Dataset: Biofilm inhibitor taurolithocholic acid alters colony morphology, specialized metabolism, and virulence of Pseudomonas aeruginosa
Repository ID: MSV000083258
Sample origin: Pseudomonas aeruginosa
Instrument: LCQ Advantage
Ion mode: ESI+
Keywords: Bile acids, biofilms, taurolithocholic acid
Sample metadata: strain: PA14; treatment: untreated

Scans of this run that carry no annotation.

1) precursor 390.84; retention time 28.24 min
148.86; 1.00
278.63; 0.69
166.65; 0.60
260.30; 0.22

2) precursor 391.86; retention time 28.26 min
148.88; 1.00
278.61; 0.98
166.64; 0.46
260.49; 0.40
259.83; 0.07
258.89; 0.05

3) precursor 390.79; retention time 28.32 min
148.84; 1.00
278.63; 0.85
166.65; 0.52
260.39; 0.18

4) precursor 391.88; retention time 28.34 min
278.60; 1.00
148.84; 0.79
166.65; 0.43
260.30; 0.39
112.47; 0.06
279.61; 0.04

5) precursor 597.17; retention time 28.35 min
541.09; 1.00
354.39; 0.53
578.92; 0.53
484.90; 0.47
410.23; 0.46
361.53; 0.23
417.52; 0.22
298.49; 0.18
242.23; 0.16
467.04; 0.13

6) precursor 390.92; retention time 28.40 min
148.86; 1.00
278.68; 0.77
166.60; 0.58
260.44; 0.16
259.72; 0.05
277.95; 0.05
112.43; 0.04
390.92; 0.04

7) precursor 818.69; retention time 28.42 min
818.74; 1.00
786.92; 0.31
785.35; 0.31
427.62; 0.27
623.17; 0.26
786.10; 0.25
674.39; 0.20
445.99; 0.19
630.21; 0.19
671.89; 0.18

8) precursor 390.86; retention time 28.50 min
148.82; 1.00
278.63; 0.82
166.65; 0.57
260.24; 0.20

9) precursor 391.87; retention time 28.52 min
148.86; 1.00
278.62; 0.77
166.64; 0.37
260.30; 0.35

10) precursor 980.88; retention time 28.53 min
502.70; 1.00
280.77; 0.60
428.60; 0.55
359.34; 0.54
355.79; 0.52
298.27; 0.39
503.70; 0.37
429.78; 0.30
414.98; 0.23
354.71; 0.21

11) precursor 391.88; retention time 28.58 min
148.85; 1.00
278.61; 0.93
166.61; 0.40
260.40; 0.27
259.64; 0.12
112.42; 0.06

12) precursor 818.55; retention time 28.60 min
624.13; 1.00
651.74; 0.99
623.21; 0.67
511.07; 0.61
686.32; 0.61
816.83; 0.43
488.98; 0.38
784.21; 0.35
304.09; 0.34
710.27; 0.32

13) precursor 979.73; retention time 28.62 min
428.74; 1.00
502.63; 0.60
325.01; 0.39
354.71; 0.38
358.25; 0.35
298.51; 0.25
941.09; 0.14
280.66; 0.13
722.92; 0.11
344.66; 0.11

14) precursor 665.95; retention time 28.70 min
469.49; 1.00
606.24; 0.72
462.24; 0.58
349.24; 0.23
648.26; 0.15
475.16; 0.13
464.00; 0.07

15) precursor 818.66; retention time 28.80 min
818.36; 1.00
800.01; 0.71
677.14; 0.54
622.76; 0.51
518.92; 0.48
614.09; 0.39
772.22; 0.32
786.96; 0.31
757.78; 0.18
595.77; 0.17

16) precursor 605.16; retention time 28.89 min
549.03; 1.00
493.01; 0.56
594.89; 0.26
605.14; 0.20
418.24; 0.11
409.89; 0.08
437.14; 0.07
362.47; 0.06
549.63; 0.06
353.92; 0.05

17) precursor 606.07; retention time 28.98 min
549.16; 1.00
549.80; 0.55
493.21; 0.32
594.94; 0.08
425.82; 0.05
606.17; 0.05
418.99; 0.04

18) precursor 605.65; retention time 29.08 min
549.27; 1.00
492.99; 0.29
594.97; 0.13
493.62; 0.11
605.75; 0.09
418.27; 0.07
410.17; 0.06

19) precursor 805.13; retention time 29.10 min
412.90; 1.00
414.06; 0.66
803.62; 0.15
805.44; 0.14
703.11; 0.11
727.43; 0.06
754.75; 0.06
646.19; 0.05
611.57; 0.05

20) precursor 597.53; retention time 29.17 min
541.25; 1.00
354.59; 0.48
578.93; 0.40
485.11; 0.31
466.85; 0.24
298.49; 0.23
410.50; 0.18
579.91; 0.11
417.78; 0.10
186.48; 0.10

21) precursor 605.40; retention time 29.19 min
549.19; 1.00
493.11; 0.37
605.17; 0.32
594.96; 0.16
410.10; 0.09
418.21; 0.09

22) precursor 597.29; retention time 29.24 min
541.24; 1.00
484.92; 0.37
354.69; 0.28
578.86; 0.27
353.88; 0.18
410.45; 0.18
466.86; 0.15
596.99; 0.15
298.40; 0.13
242.21; 0.10

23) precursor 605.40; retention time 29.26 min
549.13; 1.00
493.14; 0.42
605.15; 0.26
594.93; 0.13
410.09; 0.08
418.39; 0.08
425.68; 0.05
362.29; 0.05

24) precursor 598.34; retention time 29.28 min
541.64; 1.00
410.84; 0.17
485.41; 0.15
354.60; 0.13
355.27; 0.12
418.09; 0.09
486.04; 0.09
579.95; 0.07
298.46; 0.07
578.93; 0.06

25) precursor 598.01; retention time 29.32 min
541.39; 1.00
354.84; 0.43
485.59; 0.22
410.37; 0.21
578.92; 0.18
466.84; 0.17
298.93; 0.14
298.29; 0.13
484.82; 0.12
579.95; 0.12

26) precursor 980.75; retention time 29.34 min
429.64; 1.00
428.66; 0.99
358.18; 0.91
280.83; 0.55
358.81; 0.53
299.40; 0.51
354.89; 0.51
359.51; 0.37
355.69; 0.36
502.21; 0.35

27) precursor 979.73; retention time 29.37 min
358.45; 1.00
428.67; 0.98
502.59; 0.72
298.21; 0.55
280.80; 0.38
325.13; 0.35
357.78; 0.31
354.68; 0.28
344.51; 0.27
414.82; 0.22

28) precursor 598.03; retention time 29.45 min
541.30; 1.00
354.38; 0.51
485.14; 0.32
542.10; 0.21
410.44; 0.18
298.70; 0.16
409.57; 0.13
361.46; 0.13
467.72; 0.12
578.96; 0.11

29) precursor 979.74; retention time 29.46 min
428.61; 1.00
502.63; 0.83
358.44; 0.67
354.66; 0.53
297.94; 0.33
280.80; 0.30
979.68; 0.27
298.68; 0.23
966.02; 0.17
414.78; 0.14

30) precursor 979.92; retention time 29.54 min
428.67; 1.00
280.69; 0.43
298.32; 0.36
502.55; 0.29
358.32; 0.28
354.70; 0.26
324.86; 0.25
980.26; 0.18
344.55; 0.16
862.75; 0.11

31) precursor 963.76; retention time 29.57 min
963.41; 1.00
589.81; 0.44
346.35; 0.36
955.12; 0.22
945.43; 0.22
511.18; 0.21
591.49; 0.20
713.13; 0.18
557.08; 0.16
573.46; 0.15

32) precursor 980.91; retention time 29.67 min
428.64; 1.00
503.60; 0.59
358.39; 0.58
298.45; 0.43
429.63; 0.42
502.67; 0.42
359.45; 0.35
354.76; 0.33
980.67; 0.23
280.84; 0.23

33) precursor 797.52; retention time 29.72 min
740.64; 1.00
782.02; 0.47
601.64; 0.46
797.79; 0.40
756.01; 0.37
390.99; 0.21
751.09; 0.19
685.02; 0.13
765.58; 0.13
424.06; 0.13

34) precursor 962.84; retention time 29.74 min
962.98; 1.00
868.55; 0.52
590.32; 0.46
766.62; 0.31
944.35; 0.30
645.34; 0.26
295.75; 0.15
778.78; 0.15
587.96; 0.15
801.29; 0.15

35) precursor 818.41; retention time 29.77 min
493.48; 1.00
405.88; 0.72
615.61; 0.67
569.99; 0.62
726.17; 0.60
626.96; 0.60
354.88; 0.53
818.09; 0.49
703.31; 0.47
655.24; 0.45

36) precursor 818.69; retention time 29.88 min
728.81; 1.00
581.33; 0.97
491.11; 0.79
705.98; 0.78
348.56; 0.64
795.01; 0.51
536.15; 0.46
800.68; 0.30
396.61; 0.27
475.98; 0.26

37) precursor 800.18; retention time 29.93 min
743.39; 1.00
515.08; 0.37
744.06; 0.36
386.52; 0.24
531.50; 0.22
726.88; 0.21
612.22; 0.14
298.76; 0.14
